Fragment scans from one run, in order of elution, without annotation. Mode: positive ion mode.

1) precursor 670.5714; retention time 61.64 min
206.9532   628, 221.0570   1000, 267.0574   125, 281.0280   615, 295.0244   717, 355.0916   693, 369.0553   285, 413.2520   216, 415.2059   90, 429.1849   346, 503.1389   205, 634.6432   364, 635.5232   101, 651.7302   180, 652.6357   913, 653.4844   101

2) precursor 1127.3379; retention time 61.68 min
419.3240   51, 421.2799   229, 436.2502   65, 480.4408   162, 481.2834   200, 488.3184   157, 498.2388   1000, 499.2093   173, 516.4981   78, 522.4480   259, 605.6825   90, 624.5427   207, 648.7506   255, 684.0562   153, 758.0559   75, 760.8673   106, 767.4583   234, 786.0564   195, 787.7117   105, 788.6094   62, 795.6951   179, 804.1394   92, 843.7239   144, 873.8644   64, 942.9792   217, 950.5784   49, 957.1705   52, 1005.6829   269, 1012.8905   182, 1022.0984   103, 1047.6453   142, 1066.5442   264, 1067.5859   196, 1093.0422   248, 1108.9170   418, 1110.1864   361

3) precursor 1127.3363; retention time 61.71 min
280.8156   92, 298.1118   172, 355.2144   172, 429.0521   265, 436.4416   134, 441.4209   154, 449.2778   156, 480.4621   43, 498.3220   1000, 499.3499   409, 520.3648   78, 523.4335   180, 524.5175   64, 547.3909   122, 595.2714   221, 727.9315   71, 740.4298   201, 757.4907   94, 767.5475   132, 806.7249   202, 819.7737   196, 953.8854   218, 988.7727   182, 1016.9142   142, 1046.4835   92, 1093.9916   158

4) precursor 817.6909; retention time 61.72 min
184.0719   1000, 185.0754   326, 186.0762   288, 187.0797   58

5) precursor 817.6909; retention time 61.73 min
183.9751   1000, 184.9533   438, 185.9820   375, 186.9674   76, 676.4159   105, 758.5837   215, 774.6177   54, 795.7424   64, 799.7324   284

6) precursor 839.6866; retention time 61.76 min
184.0201   1000, 185.0274   57, 654.5988   132, 698.5854   104, 780.6195   126, 821.6809   194

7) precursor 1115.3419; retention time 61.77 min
267.0354   301, 268.1705   109, 281.0355   493, 282.8891   146, 297.1474   107, 327.9519   102, 341.1485   122, 355.1083   1000, 356.0832   467, 357.0683   618, 371.0764   137, 373.1844   254, 429.0372   591, 430.1679   263, 431.1632   374, 431.7805   109, 503.2064   395, 504.1707   142, 505.0815   183, 508.5143   126, 579.0555   137, 653.5446   166, 780.7668   102, 793.8336   127, 807.0374   212, 809.8645   129, 819.1794   162, 867.7084   134, 891.4650   128, 1039.3967   728, 1040.1232   145, 1053.0867   152, 1073.2212   126, 1098.0522   586, 1098.9609   497, 1099.6332   158

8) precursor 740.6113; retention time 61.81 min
387.2613   73, 393.3275   92, 467.4711   46, 599.5168   130, 681.5625   40, 705.6145   138, 723.5822   1000

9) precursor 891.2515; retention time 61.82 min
184.0079   1000, 184.9846   95, 262.0742   58, 705.5634   75, 706.5775   66, 707.6600   133, 809.8119   88, 831.5984   387, 832.6680   156, 872.8225   82

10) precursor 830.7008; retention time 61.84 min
183.9915   329, 184.9743   47, 668.6521   1000, 689.6183   46, 771.5393   95, 787.6460   54, 812.6488   164

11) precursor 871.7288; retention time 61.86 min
184.0247   52, 686.6146   323, 731.5862   976, 749.6477   62, 812.6589   65, 813.5741   49, 828.6040   53, 829.5624   1000, 853.7623   52

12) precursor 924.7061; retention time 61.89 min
236.9985   52, 280.9955   42, 356.1262   45, 446.2264   47, 490.1147   51, 538.1262   42, 551.4899   114, 574.3447   47, 577.5868   41, 579.3550   42, 651.4634   68, 668.6308   51, 737.9281   46, 739.7374   348, 783.7035   93, 784.6404   50, 847.3479   63, 850.6483   44, 864.6365   41, 865.6672   164, 866.7656   1000, 867.5507   43, 870.7571   52, 879.6888   56, 880.7770   49, 881.7192   148, 889.8121   62, 892.7351   58, 906.7284   351, 907.8981   216

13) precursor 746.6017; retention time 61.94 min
184.0236   1000, 280.9919   255, 281.9749   112, 283.0101   161, 340.9951   41, 342.9656   43, 357.0949   41, 429.1300   97, 430.0366   75, 431.0374   146, 503.0506   94, 504.0923   169, 505.0893   298, 506.1006   64, 605.5345   852

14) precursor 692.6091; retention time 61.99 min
183.9503   142, 339.2328   50, 392.2466   41, 393.2984   50, 395.3262   42, 573.4793   40, 657.5672   275, 674.6648   85, 675.5895   1000

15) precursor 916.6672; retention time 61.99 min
184.0022   500, 550.3120   151, 552.4054   62, 568.3701   76, 586.3911   43, 606.3883   128, 614.3605   45, 731.6307   507, 732.8486   131, 733.7295   197, 774.9270   63, 775.7351   86, 818.6577   42, 834.7126   51, 851.5323   52, 855.6067   140, 856.6077   309, 857.6027   1000, 858.4214   69, 863.5662   47, 881.4836   140, 887.2065   46, 897.8657   134, 898.7310   265

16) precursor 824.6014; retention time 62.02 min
184.0720   1000, 397.3648   112, 683.5923   100

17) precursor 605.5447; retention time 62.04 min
265.1321   50, 272.2445   51, 289.2083   110, 290.2233   133, 363.1826   171, 364.2503   206, 365.2576   385, 366.2430   500, 382.3020   41, 496.4966   76, 513.5383   91, 514.4941   606, 532.5168   88, 587.6917   61, 588.5637   1000

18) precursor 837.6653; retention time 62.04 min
146.9805   166, 184.0717   319, 653.5978   126, 654.6061   983, 777.5904   60, 778.5985   1000, 837.6709   203

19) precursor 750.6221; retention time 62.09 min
184.0719   1000, 185.0755   236, 186.0763   95, 626.5795   245

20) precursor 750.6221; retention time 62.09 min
184.0245   853, 184.9893   262, 186.0132   107, 364.2453   263, 387.3008   121, 390.2452   119, 609.5862   41, 626.6095   1000, 732.5435   100, 750.6128   62

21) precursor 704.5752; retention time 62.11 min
184.0011   347, 184.9998   44, 269.1971   46, 287.1951   115, 297.2320   42, 315.2396   97, 355.2770   161, 383.3092   952, 383.9570   49, 392.3474   67, 405.2784   44, 409.3228   91, 431.3399   162, 487.3747   44, 515.4279   261, 519.4165   43, 563.5925   43, 599.5413   85, 627.5596   73, 669.5389   85, 686.8643   108, 687.5922   1000

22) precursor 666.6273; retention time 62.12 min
95.0849   53, 252.2669   48, 264.2666   434, 265.2506   157, 282.2771   644, 300.2875   693, 318.2981   260, 349.3437   62, 630.6142   224, 648.6238   1000

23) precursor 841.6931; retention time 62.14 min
183.9848   1000, 184.9819   195, 186.0851   78, 656.5357   145, 782.7760   46, 823.6307   230

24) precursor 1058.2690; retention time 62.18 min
250.9804   139, 265.0308   43, 266.9706   331, 267.9335   84, 268.9968   115, 270.9151   53, 281.0190   386, 282.0327   79, 283.0468   87, 297.0663   40, 325.0840   142, 326.9193   94, 341.0499   536, 342.0001   174, 343.0217   126, 355.0439   919, 356.0888   254, 357.0330   322, 371.1426   1000, 372.1755   313, 373.0037   241, 414.9968   56, 429.1032   341, 430.0389   164, 431.1436   249, 445.1143   406, 446.1262   354, 447.0928   469, 503.0820   108, 504.1801   137, 505.1747   61, 519.2084   102, 520.2368   106, 521.2661   240, 1040.9880   68

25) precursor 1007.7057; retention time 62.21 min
263.1272   91, 354.1187   69, 361.3142   71, 399.1013   84, 418.0560   73, 544.5305   74, 547.4431   72, 602.3679   94, 647.4985   75, 661.4434   81, 666.6276   82, 705.3363   80, 721.7539   70, 778.7207   81, 806.5879   139, 810.5028   167, 813.9749   120, 821.6509   82, 824.7587   738, 825.4862   159, 866.6940   370, 873.5725   134, 883.8174   227, 890.7174   143, 904.8035   117, 909.5040   120, 919.6831   117, 926.7206   140, 932.8580   101, 933.8871   147, 944.6643   84, 947.8713   263, 948.9941   202, 953.9984   93, 972.9192   154, 989.8774   1000

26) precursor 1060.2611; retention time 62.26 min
250.9367   146, 267.0641   195, 268.0782   181, 269.0521   288, 281.0596   380, 283.1218   280, 285.0021   113, 297.0612   194, 326.0135   155, 341.0727   198, 342.1203   483, 343.0933   360, 355.1061   497, 356.0861   754, 356.9956   966, 358.0874   363, 359.1959   235, 371.0442   604, 372.0851   563, 373.0448   592, 429.0728   274, 430.1318   406, 431.0452   721, 432.0681   420, 433.0696   262, 445.2482   525, 446.1735   352, 447.0939   1000, 448.1002   501, 449.1907   136, 506.1949   253, 521.1061   108, 522.1304   176, 523.1875   133, 1041.9271   802, 1042.9204   452

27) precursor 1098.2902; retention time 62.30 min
286.0792   122, 312.9580   124, 373.2652   156, 446.2532   266, 472.4440   184, 483.4308   141, 492.2085   169, 500.4358   121, 518.3495   205, 523.5138   200, 538.3651   139, 573.6128   126, 587.2764   117, 592.4553   121, 604.6724   164, 631.6561   113, 655.4669   148, 760.5532   168, 762.6688   808, 811.2012   243, 813.7377   209, 887.7743   169, 916.7577   746, 939.0577   262, 944.7250   191, 964.0133   204, 968.7545   125, 974.9775   186, 1004.0049   286, 1038.9860   594, 1040.0920   162, 1041.0264   447, 1044.0157   149, 1066.8875   134, 1081.1377   1000, 1083.0154   507

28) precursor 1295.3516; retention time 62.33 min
356.0911   118, 357.0527   137, 427.8389   89, 430.2763   46, 483.2891   187, 503.2618   321, 670.6013   118, 714.4902   204, 816.8241   119, 958.7234   86, 1222.1132   93, 1235.9894   102, 1260.2787   214, 1261.3409   1000, 1278.0151   148

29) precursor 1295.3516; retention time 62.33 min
281.0582   88, 326.1703   70, 355.0632   278, 371.0200   132, 428.8431   49, 429.7703   85, 504.1386   339, 573.9445   153, 669.5424   95, 689.3049   104, 874.6068   126, 980.7633   251, 1038.5022   84, 1234.9462   365, 1235.8129   168, 1258.9020   147, 1260.2087   1000

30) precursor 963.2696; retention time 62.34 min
308.1927   214, 335.2520   142, 352.1758   127, 357.2803   197, 414.2747   167, 417.1862   141, 463.5030   121, 478.5143   280, 541.3577   130, 555.4065   131, 562.4374   139, 592.7330   131, 602.3844   158, 617.8760   194, 623.6096   152, 625.2947   232, 627.4641   247, 633.4873   169, 639.4796   134, 681.6880   1000, 691.5400   149, 699.5458   170, 707.4666   132, 734.7332   228, 740.9814   129, 764.7284   144, 785.1202   137, 845.0767   129, 873.6676   188, 899.8501   264, 904.5919   219, 906.6425   142, 920.0778   128, 945.1212   268, 945.8839   713, 946.5861   277

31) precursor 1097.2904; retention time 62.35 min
355.3095   370, 388.2493   155, 390.1989   189, 408.0720   236, 475.1581   419, 491.2615   206, 501.1305   164, 512.1841   157, 515.2578   179, 524.3760   182, 535.4401   178, 607.5565   232, 608.4659   161, 609.6431   202, 616.5325   228, 712.6447   295, 802.4619   163, 804.6558   189, 815.9618   154, 841.7238   405, 846.7006   566, 866.5503   148, 879.4578   177, 906.9651   168, 971.8998   241, 999.7251   149, 1003.7378   200, 1036.8137   357, 1038.2996   409, 1039.0197   622, 1040.4114   1000, 1041.7533   219, 1055.1322   163, 1062.0157   426, 1079.0602   354, 1079.8892   443

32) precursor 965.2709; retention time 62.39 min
293.1993   194, 311.0283   136, 328.2214   269, 334.1971   202, 358.1766   207, 388.3571   278, 397.3935   131, 430.1210   220, 449.4365   152, 513.4565   200, 535.5477   136, 573.4726   105, 584.4589   125, 608.4268   273, 609.2285   200, 673.3859   191, 680.5663   147, 687.3600   127, 697.0774   189, 700.3542   254, 719.3694   286, 728.7848   136, 781.5250   273, 782.6299   580, 786.1140   141, 802.6626   318, 845.8500   107, 876.6675   213, 879.8135   119, 904.7305   235, 905.6694   379, 906.7316   549, 919.7589   375, 921.6188   106, 946.9163   456, 947.7351   1000

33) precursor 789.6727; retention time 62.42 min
183.9867   1000, 185.0710   106, 605.5811   170, 772.6736   64

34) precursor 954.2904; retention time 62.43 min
109.9585   56, 125.1470   57, 173.9366   56, 175.0816   46, 175.0895   45, 237.0773   1000, 238.0777   224, 239.0748   124, 265.0372   57, 332.1487   59, 416.7655   63, 465.3332   62, 485.4883   68, 536.6710   54, 757.7910   74, 806.6664   61, 824.1324   67, 883.8522   58, 883.9590   58

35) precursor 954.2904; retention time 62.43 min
237.0755   125, 683.2350   40, 904.4885   139, 905.1799   1000

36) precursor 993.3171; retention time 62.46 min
313.0948   136, 383.0947   529, 387.3716   1000, 394.3071   73, 411.3532   285, 487.3547   524, 509.4729   189, 537.7404   148, 551.5736   145, 633.8281   311, 641.2256   272, 666.3924   340, 685.3834   370, 800.8031   116, 805.8030   185, 811.8469   261, 835.5886   437, 837.6644   132, 872.8301   281, 874.5492   254, 896.6765   167, 924.8167   122, 934.8220   196, 935.6697   230, 936.7900   354, 948.8914   256, 950.5718   487, 975.8363   691, 977.1642   263

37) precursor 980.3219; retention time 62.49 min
280.9948   484, 303.2039   90, 355.1321   269, 368.1550   104, 372.2363   566, 373.1656   111, 375.0325   89, 397.0873   217, 415.0609   160, 420.2382   90, 429.0471   270, 503.1334   216, 533.5203   96, 549.0970   210, 623.0867   105, 628.6754   146, 656.6961   94, 681.3003   149, 697.2318   151, 717.5919   92, 771.3470   213, 785.2977   133, 787.2115   89, 795.3767   87, 796.6935   111, 801.1912   904, 809.2417   127, 813.8064   175, 822.6531   146, 845.6135   95, 903.2650   1000, 903.9403   140, 919.8340   85, 920.8326   292, 961.9335   776, 962.9015   429

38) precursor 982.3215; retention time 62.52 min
206.9973   119, 221.0292   107, 237.0389   822, 277.3181   126, 331.3437   102, 341.1868   160, 355.1058   93, 371.0932   295, 385.1450   190, 402.2047   157, 406.2000   113, 445.2420   576, 475.1667   108, 519.2534   113, 564.1798   94, 579.3682   139, 617.7197   211, 640.7147   224, 643.0126   97, 657.4001   102, 658.6990   148, 687.7295   98, 711.1979   177, 741.8534   104, 801.0734   129, 802.1740   247, 803.2035   124, 815.7721   96, 835.8361   104, 836.8716   349, 905.3516   1000, 911.6238   98, 924.9078   128, 933.2881   199, 963.8441   181, 964.8276   568

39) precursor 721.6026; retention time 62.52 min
184.0720   1000, 185.0755   139

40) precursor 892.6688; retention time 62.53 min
183.9692   1000, 185.0057   132, 237.0939   102, 504.1375   41, 561.4752   55, 562.3616   49, 578.5905   89, 707.8217   51, 708.6492   282, 811.6124   43, 816.1631   141, 834.6570   51, 844.7062   47, 875.7166   56

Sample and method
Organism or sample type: Mus musculus
Study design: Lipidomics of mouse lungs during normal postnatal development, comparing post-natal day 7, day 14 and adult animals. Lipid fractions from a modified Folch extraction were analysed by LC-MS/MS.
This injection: strain: C57BL/6J; material: lung; method: LC-MS/MS lipidomics, HSS T3 column, Velos Orbitrap, positive mode
Title: Lipidomics reveals dramatic lipid compositional changes in the maturing postnatal lung
Tags: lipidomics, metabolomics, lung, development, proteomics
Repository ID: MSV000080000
